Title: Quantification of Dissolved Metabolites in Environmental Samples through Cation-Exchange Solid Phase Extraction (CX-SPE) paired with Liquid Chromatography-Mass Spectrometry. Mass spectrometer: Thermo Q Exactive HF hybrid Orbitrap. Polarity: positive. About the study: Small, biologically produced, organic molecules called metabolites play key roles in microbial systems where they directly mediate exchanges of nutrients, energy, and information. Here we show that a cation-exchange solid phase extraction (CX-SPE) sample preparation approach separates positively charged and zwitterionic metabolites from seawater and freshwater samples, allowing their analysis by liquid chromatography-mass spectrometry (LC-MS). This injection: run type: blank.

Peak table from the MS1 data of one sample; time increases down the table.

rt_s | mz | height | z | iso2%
218 | 189.095 | 6.1e4 | - | -
218 | 209.129 | 4.0e4 | - | -
218 | 208.170 | 2.5e4 | - | -
218 | 286.201 | 2.5e4 | - | -
218 | 227.782 | 2.2e4 | - | -
218 | 264.123 | 2.1e4 | - | -
219 | 182.970 | 5.7e4 | - | -
219 | 318.123 | 3.4e4 | - | -
219 | 394.058 | 3.3e4 | - | -
219 | 242.117 | 3.2e4 | - | -
219 | 207.113 | 3.0e4 | - | -
219 | 195.088 | 2.8e4 | - | -
219 | 148.112 | 2.1e4 | - | -
219 | 357.968 | 2.1e4 | - | -
220 | 297.160 | 3.4e4 | - | -
220 | 384.978 | 2.2e4 | - | -
220 | 234.112 | 1.9e4 | - | -
221 | 217.107 | 2.4e4 | - | -
221 | 215.103 | 2.4e4 | - | -
221 | 398.125 | 2.4e4 | - | -
221 | 202.108 | 1.8e4 | - | -
221 | 297.192 | 1.7e4 | - | -
221 | 166.123 | 1.6e4 | - | -
222 | 170.100 | 1.4e5 | - | -
222 | 125.079 | 5.9e4 | - | -
222 | 479.119 | 5.1e4 | - | -
222 | 288.207 | 3.5e4 | - | -
222 | 247.166 | 2.2e4 | - | -
222 | 382.201 | 2.2e4 | - | -
222 | 102.067 | 1.8e4 | - | -
223 | 397.398 | 2.6e4 | - | -
223 | 78.956 | 2.3e4 | - | -
223 | 61.062 | 2.2e4 | - | -
223 | 506.206 | 2.2e4 | - | -
224 | 105.045 | 1.3e5 | - | -
224 | 93.045 | 6.2e4 | - | -
224 | 173.100 | 2.1e4 | - | -
224 | 126.055 | 8.5e4 | - | -
224 | 97.085 | 4.1e4 | - | -
224 | 154.123 | 3.0e4 | - | -
224 | 168.138 | 2.2e4 | - | -
224 | 82.053 | 2.0e4 | - | -
225 | 168.066 | 4.3e4 | - | -
225 | 250.107 | 3.2e4 | - | -
225 | 97.065 | 2.8e4 | - | -
225 | 188.071 | 1.9e4 | - | -
226 | 197.983 | 6.0e4 | - | -
227 | 154.080 | 1.1e5 | - | -
227 | 297.049 | 4.6e4 | - | -
227 | 184.170 | 2.5e4 | - | -
227 | 186.022 | 2.0e4 | - | -
228 | 172.091 | 1.2e5 | - | -
228 | 160.097 | 8.4e4 | - | -
228 | 232.166 | 5.0e4 | - | -
228 | 485.064 | 5.0e4 | - | -
228 | 128.071 | 4.4e4 | - | -
228 | 294.206 | 3.6e4 | - | -
228 | 258.156 | 2.7e4 | - | -
228 | 209.092 | 1.9e4 | - | -
229 | 444.380 | 1.8e5 | - | -
229 | 346.118 | 8.7e4 | - | -
229 | 273.976 | 6.0e4 | - | -
229 | 315.002 | 5.4e4 | - | -
229 | 126.086 | 2.4e4 | - | -
229 | 184.097 | 2.3e4 | - | -
229 | 238.144 | 2.2e4 | - | -
229 | 167.082 | 2.2e4 | - | -
229 | 370.187 | 1.8e4 | - | -
230 | 180.066 | 2.6e4 | - | -
230 | 475.297 | 2.6e4 | - | -
230 | 143.118 | 2.5e4 | - | -
230 | 244.154 | 2.2e4 | - | -
230 | 255.207 | 1.8e4 | - | -
230 | 168.102 | 1.7e4 | - | -
231 | 313.144 | 2.8e4 | - | -
231 | 512.504 | 2.8e4 | - | -
231 | 244.064 | 2.6e4 | - | -
231 | 366.211 | 1.9e4 | - | -
231 | 306.170 | 1.9e4 | - | -
232 | 142.098 | 7.3e4 | - | -
232 | 117.074 | 5.5e4 | - | -
232 | 145.097 | 5.3e4 | - | -
232 | 154.050 | 3.5e4 | - | -
232 | 232.027 | 1.9e4 | - | -
233 | 103.087 | 1.0e5 | - | -
233 | 210.149 | 6.1e4 | - | -
233 | 111.081 | 2.6e4 | - | -
233 | 198.186 | 2.5e4 | - | -
233 | 337.184 | 2.5e4 | - | -
233 | 277.155 | 2.2e4 | - | -
233 | 111.044 | 2.0e4 | - | -
233 | 175.098 | 1.9e4 | - | -
234 | 272.970 | 1.3e5 | - | -
234 | 132.102 | 1.1e5 | - | -
234 | 280.191 | 5.3e4 | - | -
234 | 268.191 | 2.9e4 | - | -
234 | 242.139 | 2.4e4 | - | -
234 | 281.186 | 2.3e4 | - | -
234 | 202.144 | 2.2e4 | - | -
234 | 383.134 | 2.1e4 | - | -
235 | 206.118 | 1.1e5 | - | -
235 | 270.170 | 8.9e4 | - | -
235 | 98.061 | 7.8e4 | - | -
235 | 315.301 | 4.5e4 | - | -
235 | 252.196 | 3.9e4 | - | -
235 | 323.077 | 3.4e4 | - | -
235 | 244.264 | 3.4e4 | - | -
235 | 250.144 | 2.7e4 | - | -
235 | 214.144 | 2.5e4 | - | -
235 | 216.124 | 2.5e4 | - | -
235 | 222.149 | 2.0e4 | - | -
235 | 385.197 | 1.7e4 | - | -
236 | 298.202 | 1.1e5 | 1 | -
236 | 238.180 | 8.7e4 | - | -
236 | 148.039 | 3.0e4 | - | -
236 | 112.095 | 2.5e4 | - | -
236 | 246.134 | 2.2e4 | - | -
236 | 234.185 | 1.7e4 | - | -
237 | 96.056 | 5.7e4 | - | -
237 | 228.159 | 3.2e4 | - | -
237 | 278.212 | 3.1e4 | - | -
237 | 226.144 | 3.0e4 | - | -
237 | 120.056 | 2.9e4 | - | -
237 | 86.097 | 2.2e4 | - | -
237 | 151.033 | 2.0e4 | - | -
237 | 322.165 | 1.9e4 | - | -
238 | 230.248 | 9.6e4 | - | -
238 | 251.055 | 1.9e4 | - | -
239 | 120.081 | 3.3e4 | - | -
239 | 114.055 | 2.7e4 | - | -
239 | 150.092 | 2.3e4 | - | -
239 | 161.096 | 2.2e4 | - | -
239 | 288.144 | 2.2e4 | - | -
240 | 153.066 | 3.3e4 | - | -
240 | 259.148 | 2.8e4 | - | -
240 | 411.090 | 2.8e4 | - | -
240 | 678.997 | 2.8e4 | - | -
240 | 145.017 | 2.6e4 | - | -
240 | 258.156 | 2.2e4 | - | -
240 | 364.212 | 2.1e4 | - | -
240 | 158.081 | 2.1e4 | - | -
240 | 301.203 | 1.7e4 | - | -
240 | 355.103 | 3.4e4 | - | -
240 | 358.163 | 3.0e4 | - | -
240 | 252.049 | 2.8e4 | - | -
240 | 123.081 | 2.5e4 | - | -
240 | 88.051 | 2.2e4 | - | -
240 | 300.144 | 2.1e4 | - | -
241 | 290.269 | 7.1e4 | - | -
241 | 294.134 | 2.8e4 | - | -
241 | 100.087 | 2.5e4 | - | -
241 | 410.184 | 2.0e4 | - | -
241 | 251.223 | 1.9e4 | - | -
242 | 172.153 | 2.7e4 | - | -
242 | 247.166 | 2.3e4 | - | -
242 | 73.066 | 1.9e4 | - | -
243 | 228.233 | 3.5e4 | - | -
243 | 236.082 | 3.1e4 | - | -
243 | 110.080 | 2.8e4 | - | -
243 | 224.100 | 2.5e4 | - | -
243 | 505.121 | 2.3e4 | - | -
243 | 252.138 | 2.3e4 | - | -
243 | 279.159 | 2.0e4 | - | -
244 | 201.095 | 1.4e5 | - | -
244 | 460.270 | 6.1e4 | - | -
244 | 246.243 | 5.0e4 | - | -
244 | 299.160 | 2.9e4 | - | -
244 | 411.261 | 2.9e4 | - | -
244 | 131.082 | 2.9e4 | - | -
244 | 540.535 | 2.8e4 | - | -
244 | 117.103 | 2.7e4 | - | -
244 | 78.956 | 2.6e4 | - | -
244 | 180.113 | 2.5e4 | - | -
244 | 250.941 | 2.3e4 | - | -
244 | 317.171 | 2.1e4 | - | -
244 | 308.197 | 2.1e4 | - | -
244 | 221.129 | 1.9e4 | - | -
245 | 105.045 | 1.4e5 | - | -
246 | 405.200 | 7.4e4 | - | -
246 | 117.066 | 2.4e4 | - | -
246 | 170.093 | 1.9e4 | - | -
247 | 161.005 | 2.4e4 | - | -
247 | 148.112 | 2.3e4 | - | -
247 | 172.133 | 2.1e4 | - | -
247 | 382.201 | 1.7e4 | - | -
248 | 245.113 | 2.6e4 | - | -
249 | 178.053 | 1.4e5 | - | -
250 | 292.036 | 8.2e4 | - | -
250 | 172.097 | 4.1e4 | - | -
250 | 225.123 | 2.7e4 | - | -
250 | 680.480 | 2.6e4 | - | -
250 | 235.913 | 2.4e4 | - | -
250 | 209.013 | 2.4e4 | - | -
250 | 288.144 | 2.3e4 | - | -
250 | 150.092 | 2.2e4 | - | -
250 | 180.109 | 1.9e4 | - | -
250 | 283.166 | 1.8e4 | - | -
251 | 258.170 | 9.7e4 | - | -
251 | 205.097 | 6.2e4 | - | -
251 | 82.066 | 2.8e4 | - | -
251 | 67.030 | 2.2e4 | - | -
251 | 154.123 | 2.0e4 | - | -
252 | 294.033 | 3.5e4 | - | -
252 | 162.055 | 2.8e4 | - | -
252 | 226.122 | 2.5e4 | - | -
252 | 109.102 | 2.4e4 | - | -
252 | 143.118 | 2.2e4 | - | -
252 | 167.118 | 2.0e4 | - | -
253 | 73.085 | 2.2e4 | - | -
254 | 288.196 | 6.9e4 | - | -
254 | 193.095 | 3.2e4 | - | -
254 | 208.170 | 2.7e4 | - | -
254 | 163.087 | 1.6e4 | - | -
255 | 105.045 | 1.3e5 | - | -
255 | 236.129 | 4.0e4 | - | -
255 | 532.440 | 3.9e4 | - | -
255 | 155.082 | 3.6e4 | - | -
255 | 280.170 | 2.9e4 | - | -
255 | 277.155 | 2.4e4 | - | -
255 | 259.148 | 2.1e4 | - | -
255 | 383.134 | 1.8e4 | - | -
255 | 317.171 | 1.7e4 | - | -
256 | 503.124 | 4.7e4 | - | -
256 | 84.081 | 2.8e4 | - | -
256 | 199.049 | 2.5e4 | - | -
256 | 213.160 | 2.5e4 | - | -
256 | 131.118 | 2.4e4 | - | -
256 | 505.120 | 2.0e4 | - | -
256 | 246.134 | 2.0e4 | - | -
256 | 536.165 | 1.7e4 | - | -
256 | 164.038 | 1.4e5 | - | -
256 | 117.103 | 2.3e4 | - | -
256 | 158.081 | 2.3e4 | - | -
256 | 432.388 | 2.1e4 | - | -
257 | 297.181 | 3.1e4 | - | -
257 | 152.107 | 2.7e4 | - | -
257 | 232.155 | 1.6e4 | - | -
258 | 146.081 | 3.1e4 | - | -
258 | 101.108 | 2.0e4 | - | -
259 | 244.154 | 2.1e4 | - | -
259 | 190.098 | 1.6e4 | - | -
260 | 300.144 | 1.9e4 | - | -
262 | 256.059 | 5.5e4 | - | -
262 | 252.138 | 2.3e4 | - | -
262 | 194.129 | 2.3e4 | - | -
262 | 233.129 | 2.1e4 | - | -
262 | 410.375 | 1.9e4 | - | -
262 | 163.123 | 1.9e4 | - | -
262 | 235.108 | 1.8e4 | - | -
262 | 86.097 | 1.6e4 | - | -
263 | 420.121 | 7.4e4 | - | -
263 | 539.127 | 4.3e4 | - | -
263 | 656.253 | 4.2e4 | - | -
263 | 141.066 | 4.0e4 | - | -
263 | 708.512 | 2.8e4 | - | -
263 | 300.181 | 2.4e4 | - | -
263 | 215.103 | 2.3e4 | - | -
263 | 216.095 | 2.3e4 | - | -
263 | 143.118 | 2.3e4 | - | -
263 | 461.139 | 2.0e4 | - | -
263 | 122.024 | 1.9e4 | - | -
263 | 176.128 | 1.8e4 | - | -
264 | 139.018 | 2.1e4 | - | -
264 | 126.055 | 2.1e4 | - | -
264 | 153.077 | 2.0e4 | - | -
265 | 175.098 | 2.4e4 | - | -
265 | 250.144 | 2.1e4 | - | -
265 | 318.300 | 2.1e4 | - | -
266 | 721.508 | 7.0e4 | - | -
266 | 177.033 | 3.9e4 | - | -
266 | 141.114 | 2.8e4 | - | -
266 | 208.170 | 2.5e4 | - | -
266 | 251.055 | 2.3e4 | - | -
266 | 314.180 | 2.0e4 | - | -
266 | 252.940 | 1.9e4 | - | -
266 | 144.102 | 1.9e4 | - | -
266 | 119.086 | 1.7e4 | - | -
267 | 284.150 | 3.3e4 | - | -
267 | 398.994 | 2.2e4 | - | -
267 | 397.399 | 2.2e4 | - | -
267 | 279.159 | 1.9e4 | - | -
268 | 232.062 | 2.7e4 | - | -
268 | 167.082 | 2.2e4 | - | -
268 | 382.201 | 2.2e4 | - | -
268 | 352.260 | 1.9e4 | - | -
269 | 85.040 | 2.6e4 | - | -
269 | 398.125 | 2.5e4 | - | -
269 | 210.185 | 2.1e4 | - | -
269 | 211.108 | 2.1e4 | - | -
269 | 168.066 | 1.8e4 | - | -
269 | 364.212 | 1.6e4 | - | -
270 | 288.290 | 4.9e4 | - | -
270 | 173.063 | 2.9e4 | - | -
270 | 416.021 | 2.9e4 | - | -
270 | 237.123 | 2.4e4 | - | -
270 | 281.150 | 2.4e4 | - | -
270 | 202.108 | 2.4e4 | - | -
270 | 246.134 | 2.3e4 | - | -
270 | 304.191 | 2.2e4 | - | -
270 | 164.107 | 2.2e4 | - | -
270 | 209.129 | 2.0e4 | - | -
270 | 337.184 | 1.9e4 | - | -
271 | 258.080 | 1.2e5 | - | -
271 | 93.034 | 2.9e4 | - | -
271 | 313.144 | 2.8e4 | - | -
271 | 244.097 | 2.7e4 | - | -
271 | 391.190 | 2.6e4 | - | -
271 | 102.067 | 2.6e4 | - | -
271 | 141.102 | 2.3e4 | - | -
271 | 186.149 | 2.2e4 | - | -
271 | 370.187 | 2.0e4 | - | -
272 | 139.050 | 1.1e5 | - | -
272 | 227.212 | 8.9e4 | - | -
272 | 164.071 | 4.6e4 | - | -
272 | 294.952 | 3.0e4 | - | -
272 | 178.058 | 2.9e4 | - | -
272 | 278.139 | 2.4e4 | - | -
272 | 217.107 | 2.1e4 | - | -
272 | 289.249 | 2.1e4 | - | -
272 | 392.192 | 2.1e4 | - | -
272 | 220.169 | 2.0e4 | - | -
272 | 255.207 | 2.0e4 | - | -
272 | 275.104 | 2.0e4 | - | -
272 | 242.285 | 1.8e4 | - | -
273 | 192.102 | 9.6e4 | - | -
273 | 84.045 | 2.3e4 | - | -
273 | 308.197 | 2.1e4 | - | -
273 | 109.102 | 2.0e4 | - | -
274 | 192.066 | 4.9e4 | - | -
274 | 247.166 | 2.8e4 | - | -
274 | 212.165 | 2.7e4 | - | -
274 | 227.771 | 1.9e4 | - | -
274 | 154.098 | 3.2e4 | - | -
274 | 158.097 | 2.9e4 | - | -
274 | 167.093 | 2.9e4 | - | -
274 | 207.124 | 2.4e4 | - | -
274 | 215.103 | 2.3e4 | - | -
274 | 172.133 | 2.3e4 | - | -
274 | 251.223 | 1.8e4 | - | -
274 | 461.273 | 1.8e4 | - | -
275 | 244.264 | 2.6e4 | - | -
275 | 145.097 | 2.3e4 | - | -
275 | 150.113 | 2.2e4 | - | -
275 | 216.159 | 2.1e4 | - | -
275 | 306.170 | 1.6e4 | - | -
276 | 105.045 | 1.3e5 | - | -
276 | 383.153 | 5.3e4 | - | -
276 | 219.113 | 4.6e4 | - | -
276 | 163.050 | 2.9e4 | - | -
276 | 180.109 | 2.0e4 | - | -
277 | 167.045 | 9.1e4 | - | -
277 | 220.097 | 1.7e4 | - | -
278 | 284.186 | 1.8e5 | 1 | -
278 | 312.276 | 4.9e4 | - | -
278 | 217.126 | 3.4e4 | - | -
278 | 149.060 | 2.0e4 | - | -
278 | 88.051 | 1.7e4 | - | -
279 | 195.113 | 5.4e4 | - | -
279 | 126.086 | 2.7e4 | - | -
279 | 179.118 | 2.6e4 | - | -
279 | 174.055 | 2.1e4 | - | -
279 | 244.118 | 2.1e4 | - | -
279 | 252.138 | 1.9e4 | - | -
280 | 175.079 | 2.4e4 | - | -
280 | 86.097 | 1.9e4 | - | -
281 | 225.033 | 7.4e4 | - | -
281 | 137.023 | 3.3e4 | - | -
281 | 144.928 | 2.8e4 | - | -
281 | 225.098 | 2.5e4 | - | -
281 | 208.170 | 2.4e4 | - | -
281 | 224.100 | 2.1e4 | - | -
281 | 139.018 | 2.1e4 | - | -
282 | 112.062 | 1.3e5 | - | -
282 | 274.180 | 6.8e4 | - | -
282 | 275.278 | 3.7e4 | - | -
282 | 392.192 | 2.0e4 | - | -
283 | 540.535 | 2.2e4 | - | -
284 | 78.956 | 2.3e4 | - | -
284 | 150.092 | 2.3e4 | - | -
284 | 213.160 | 1.9e4 | - | -
285 | 105.045 | 1.4e5 | - | -
285 | 161.096 | 2.9e4 | - | -
285 | 143.118 | 2.6e4 | - | -
285 | 215.103 | 2.2e4 | - | -
285 | 168.102 | 1.6e4 | - | -
286 | 415.212 | 5.7e4 | - | -
286 | 194.129 | 1.7e4 | - | -
286 | 370.234 | 1.6e4 | - | -
287 | 96.058 | 2.7e4 | - | -
287 | 189.020 | 2.3e4 | - | -
287 | 61.062 | 2.2e4 | - | -
287 | 352.260 | 1.9e4 | - | -
287 | 167.118 | 1.7e4 | - | -
287 | 82.946 | 1.6e4 | - | -
288 | 212.898 | 3.4e4 | - | -
288 | 112.040 | 2.8e4 | - | -
288 | 239.049 | 2.7e4 | - | -
288 | 209.129 | 2.3e4 | - | -
289 | 252.138 | 2.4e4 | - | -
289 | 209.013 | 2.4e4 | - | -
